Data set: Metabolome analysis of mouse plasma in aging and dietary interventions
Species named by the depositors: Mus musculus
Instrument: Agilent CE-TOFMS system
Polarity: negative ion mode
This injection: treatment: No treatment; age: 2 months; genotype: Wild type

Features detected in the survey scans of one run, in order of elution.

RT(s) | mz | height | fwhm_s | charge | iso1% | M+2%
1155 | 61.354 | 2.2e3 | 5 | - | - | -
1155 | 118.965 | 1.9e3 | 5 | - | - | -
1155 | 120.831 | 3.0e3 | 9 | - | - | -
1155 | 134.044 | 2.3e3 | 21 | - | - | -
1155 | 123.994 | 2.2e3 | 7 | - | - | -
1155 | 61.710 | 1.5e3 | 6 | - | - | -
1155 | 117.921 | 1.4e3 | 6 | - | - | -
1156 | 60.121 | 9.3e3 | 4 | - | - | -
1156 | 119.899 | 8.3e3 | 5 | - | - | -
1156 | 60.342 | 5.4e3 | 5 | - | - | -
1156 | 60.877 | 2.8e3 | 6 | - | - | -
1157 | 61.801 | 1.5e3 | 6 | - | - | -
1158 | 121.728 | 1.7e3 | 7 | - | - | -
1158 | 696.026 | 1.4e3 | 16 | - | - | -
1159 | 59.806 | 1.0e4 | 5 | - | - | -
1160 | 59.896 | 9.0e3 | 4 | - | - | -
1160 | 61.108 | 3.3e3 | 7 | - | - | -
1160 | 118.984 | 1.8e3 | 6 | - | - | -
1161 | 92.162 | 4.2e3 | 6 | - | - | -
1161 | 120.946 | 2.7e3 | 7 | - | - | -
1161 | 60.166 | 7.4e3 | 5 | - | - | -
1161 | 60.184 | 7.3e3 | 44 | - | - | -
1161 | 60.207 | 6.6e3 | 5 | - | - | -
1161 | 92.292 | 2.6e3 | 5 | - | - | -
1163 | 60.918 | 2.8e3 | 7 | - | - | -
1163 | 61.208 | 2.4e3 | 7 | - | - | -
1163 | 118.047 | 2.0e3 | 4 | - | - | -
1163 | 59.743 | 1.2e4 | 11 | - | - | -
1164 | 60.121 | 9.2e3 | 4 | - | - | -
1165 | 59.720 | 1.3e4 | 6 | - | - | -
1165 | 120.971 | 2.6e3 | 7 | - | - | -
1165 | 118.692 | 1.9e3 | 7 | - | - | -
1165 | 60.800 | 3.1e3 | 5 | - | - | -
1165 | 137.048 | 1.4e3 | 22 | - | - | -
1167 | 58.705 | 4.3e3 | 9 | - | - | -
1167 | 118.781 | 1.8e3 | 4 | - | - | -
1167 | 61.464 | 1.9e3 | 5 | - | - | -
1168 | 59.983 | 1.3e4 | 5 | - | - | -
1168 | 92.133 | 7.6e3 | 7 | - | - | -
1168 | 60.854 | 2.8e3 | 7 | - | - | -
1168 | 155.004 | 1.8e3 | 62 | - | - | -
1168 | 61.829 | 1.5e3 | 7 | - | - | -
1169 | 58.524 | 2.8e3 | 5 | - | - | -
1169 | 77.997 | 2.7e3 | 21 | - | - | -
1169 | 120.173 | 8.3e3 | 5 | - | - | -
1169 | 62.032 | 2.4e3 | 13 | - | - | -
1169 | 61.445 | 1.9e3 | 3 | - | - | -
1169 | 123.990 | 1.8e3 | 7 | - | - | -
1170 | 62.028 | 2.7e3 | 10 | - | - | -
1170 | 134.048 | 2.1e3 | 8 | - | - | -
1171 | 61.491 | 1.8e3 | 11 | - | - | -
1171 | 696.027 | 1.5e3 | 30 | - | - | -
1171 | 120.716 | 3.3e3 | 6 | - | - | -
1172 | 77.993 | 2.7e3 | 8 | - | - | -
1172 | 118.642 | 1.9e3 | 5 | - | - | -
1172 | 89.025 | 1.6e3 | 14 | - | - | -
1172 | 96.969 | 1.5e3 | 11 | - | - | -
1173 | 119.867 | 8.6e3 | 9 | - | - | -
1173 | 77.025 | 1.6e3 | 6 | - | - | -
1173 | 92.548 | 1.5e3 | 7 | - | - | -
1173 | 60.113 | 9.1e3 | 8 | - | - | -
1173 | 60.868 | 2.8e3 | 4 | - | - | -
1174 | 61.113 | 3.1e3 | 6 | - | - | -
1174 | 682.020 | 1.9e3 | 10 | - | - | -
1174 | 106.022 | 1.9e3 | 23 | - | - | -
1174 | 121.574 | 1.8e3 | 5 | - | - | -
1175 | 120.748 | 3.3e3 | 4 | - | - | -
1175 | 59.941 | 8.3e3 | 10 | - | - | -
1175 | 118.338 | 2.1e3 | 3 | - | - | -
1175 | 123.995 | 1.9e3 | 13 | - | - | -
1175 | 121.599 | 1.9e3 | 4 | - | - | -
1175 | 117.979 | 1.8e3 | 5 | - | - | -
1176 | 60.093 | 1.1e4 | 23 | - | - | -
1176 | 121.394 | 2.1e3 | 4 | - | - | -
1176 | 61.642 | 1.8e3 | 5 | - | - | -
1177 | 77.997 | 2.6e3 | 7 | - | - | -
1177 | 61.884 | 1.5e3 | 7 | - | - | -
1178 | 120.351 | 5.3e3 | 7 | - | - | -
1178 | 155.000 | 1.4e3 | 10 | - | - | -
1179 | 119.975 | 7.3e3 | 5 | - | - | -
1179 | 58.616 | 3.7e3 | 7 | - | - | -
1179 | 60.918 | 2.7e3 | 5 | - | - | -
1180 | 121.561 | 1.9e3 | 10 | - | - | -
1181 | 118.502 | 2.0e3 | 5 | - | - | -
1181 | 61.710 | 1.7e3 | 8 | - | - | -
1181 | 61.738 | 1.7e3 | 5 | - | - | -
1181 | 77.023 | 2.1e3 | 7 | - | - | -
1182 | 120.997 | 2.6e3 | 7 | - | - | -
1182 | 236.075 | 2.0e3 | 17 | - | - | -
1182 | 58.466 | 1.8e3 | 6 | - | - | -
1183 | 61.108 | 3.3e3 | 5 | - | - | -
1183 | 118.528 | 2.0e3 | 5 | - | - | -
1183 | 75.983 | 1.4e3 | 6 | - | - | -
1183 | 61.209 | 2.6e3 | 7 | - | - | -
1183 | 137.044 | 1.7e3 | 37 | - | - | -
1184 | 60.827 | 3.0e3 | 5 | - | - | -
1186 | 92.191 | 3.7e3 | 6 | - | - | -
1187 | 121.509 | 1.9e3 | 6 | - | - | -
1187 | 92.520 | 1.7e3 | 4 | - | - | -
1188 | 119.969 | 7.3e3 | 7 | - | - | -
1188 | 58.772 | 4.6e3 | 6 | - | - | -
1189 | 60.166 | 7.4e3 | 7 | - | - | -
1189 | 118.186 | 2.1e3 | 5 | - | - | -
1189 | 60.229 | 6.4e3 | 6 | - | - | -
1190 | 118.439 | 2.0e3 | 7 | - | - | -
1190 | 61.747 | 1.7e3 | 5 | - | - | -
1190 | 137.048 | 1.4e3 | 9 | - | - | -
1191 | 119.688 | 1.4e4 | 6 | - | - | -
1191 | 59.842 | 9.5e3 | 5 | - | - | -
1191 | 123.995 | 2.0e3 | 5 | - | - | -
1191 | 155.000 | 1.4e3 | 5 | - | - | -
1191 | 61.893 | 1.4e3 | 6 | - | - | -
1191 | 120.173 | 8.4e3 | 17 | - | - | -
1191 | 89.024 | 1.5e3 | 76 | - | - | -
1192 | 118.578 | 2.0e3 | 5 | - | - | -
1192 | 682.025 | 2.0e3 | 23 | - | - | -
1192 | 121.618 | 1.8e3 | 7 | - | - | -
1193 | 59.887 | 9.2e3 | 5 | - | - | -
1193 | 121.926 | 1.5e3 | 9 | - | - | -
1195 | 59.979 | 1.3e4 | 7 | - | - | -
1195 | 92.132 | 7.5e3 | 11 | - | - | -
1195 | 58.937 | 4.8e3 | 7 | - | - | -
1195 | 58.972 | 4.6e3 | 5 | - | - | -
1195 | 62.067 | 1.7e3 | 5 | - | - | -
1195 | 61.884 | 1.5e3 | 5 | - | - | -
1196 | 58.643 | 4.1e3 | 4 | - | - | -
1196 | 60.709 | 3.3e3 | 11 | - | - | -
1196 | 61.441 | 2.0e3 | 5 | - | - | -
1196 | 61.756 | 1.6e3 | 7 | - | - | -
1197 | 123.990 | 2.1e3 | 7 | - | - | -
1197 | 155.004 | 1.5e3 | 38 | - | - | -
1197 | 120.882 | 3.0e3 | 7 | - | - | -
1197 | 61.199 | 2.5e3 | 5 | - | - | -
1197 | 121.522 | 1.8e3 | 8 | - | - | -
1199 | 60.437 | 4.6e3 | 7 | - | - | -
1199 | 60.691 | 3.3e3 | 5 | - | - | -
1201 | 61.710 | 1.6e3 | 6 | - | - | -
1201 | 194.989 | 1.5e3 | 30 | - | - | -
1201 | 60.365 | 5.3e3 | 7 | - | - | -
1201 | 121.176 | 2.8e3 | 9 | - | - | -
1201 | 118.629 | 2.0e3 | 9 | - | - | -
1202 | 121.971 | 1.5e3 | 4 | - | - | -
1203 | 194.984 | 1.6e3 | 8 | - | - | -
1204 | 60.148 | 7.5e3 | 4 | - | - | -
1204 | 61.637 | 1.7e3 | 4 | - | - | -
1205 | 60.863 | 2.7e3 | 3 | - | - | -
1205 | 75.980 | 1.9e3 | 94 | - | - | -
1205 | 60.094 | 1.1e4 | 13 | - | - | -
1205 | 120.275 | 5.9e3 | 5 | - | - | -
1205 | 62.028 | 2.6e3 | 17 | - | - | -
1205 | 91.036 | 1.7e3 | 3 | - | - | -
1207 | 123.990 | 1.8e3 | 5 | - | - | -
1207 | 60.212 | 6.6e3 | 7 | - | - | -
1207 | 194.989 | 1.4e3 | 3 | - | - | -
1209 | 120.601 | 3.9e3 | 6 | - | - | -
1209 | 92.191 | 3.8e3 | 25 | - | - | -
1209 | 77.994 | 3.0e3 | 47 | - | - | -
1209 | 60.963 | 2.8e3 | 9 | - | - | -
1209 | 92.426 | 2.0e3 | 5 | - | - | -
1209 | 61.729 | 1.7e3 | 9 | - | - | -
1210 | 59.983 | 1.3e4 | 23 | - | - | -
1210 | 58.942 | 4.8e3 | 4 | - | - | -
1210 | 123.994 | 2.0e3 | 6 | - | - | -
1210 | 118.553 | 1.9e3 | 7 | - | - | -
1210 | 118.934 | 1.9e3 | 4 | - | - | -
1210 | 61.573 | 1.8e3 | 3 | - | - | -
1210 | 96.970 | 1.4e3 | 14 | - | - | -
1211 | 118.838 | 1.7e3 | 5 | - | - | -
1211 | 682.022 | 2.0e3 | 21 | - | - | -
1211 | 121.894 | 1.5e3 | 6 | - | - | -
1212 | 62.032 | 3.0e3 | 5 | - | - | -
1213 | 696.035 | 1.5e3 | 7 | - | - | -
1213 | 155.000 | 1.4e3 | 12 | - | - | -
1213 | 120.671 | 3.6e3 | 5 | - | - | -
1214 | 120.984 | 2.6e3 | 8 | - | - | -
1215 | 119.746 | 1.1e4 | 6 | - | - | -
1215 | 194.984 | 1.4e3 | 6 | - | - | -
1215 | 92.336 | 2.3e3 | 5 | - | - | -
1215 | 61.496 | 1.9e3 | 5 | - | - | -
1216 | 59.905 | 8.7e3 | 3 | - | - | -
1216 | 118.029 | 2.1e3 | 5 | - | - | -
1217 | 118.350 | 2.2e3 | 7 | - | - | -
1217 | 250.092 | 1.8e3 | 17 | - | - | -
1217 | 121.657 | 1.8e3 | 7 | - | - | -
1217 | 180.088 | 1.7e3 | 644 | - | - | -
1217 | 92.314 | 2.5e3 | 8 | - | - | -
1217 | 118.186 | 2.2e3 | 4 | - | - | -
1218 | 61.090 | 3.6e3 | 13 | - | - | -
1218 | 61.436 | 2.0e3 | 5 | - | - | -
1219 | 118.527 | 2.1e3 | 6 | - | - | -
1220 | 60.121 | 9.6e3 | 8 | - | - | -
1220 | 61.898 | 1.5e3 | 5 | - | - | -
1221 | 118.016 | 2.0e3 | 8 | - | - | -
1221 | 61.875 | 1.6e3 | 7 | - | - | -
1222 | 60.093 | 1.0e4 | 7 | - | - | -
1222 | 60.374 | 5.3e3 | 5 | - | - | -
1222 | 58.972 | 4.6e3 | 8 | - | - | -
1222 | 61.445 | 1.9e3 | 5 | - | - | -
1224 | 77.996 | 2.4e3 | 5 | - | - | -
1224 | 96.970 | 1.6e3 | 25 | - | - | -
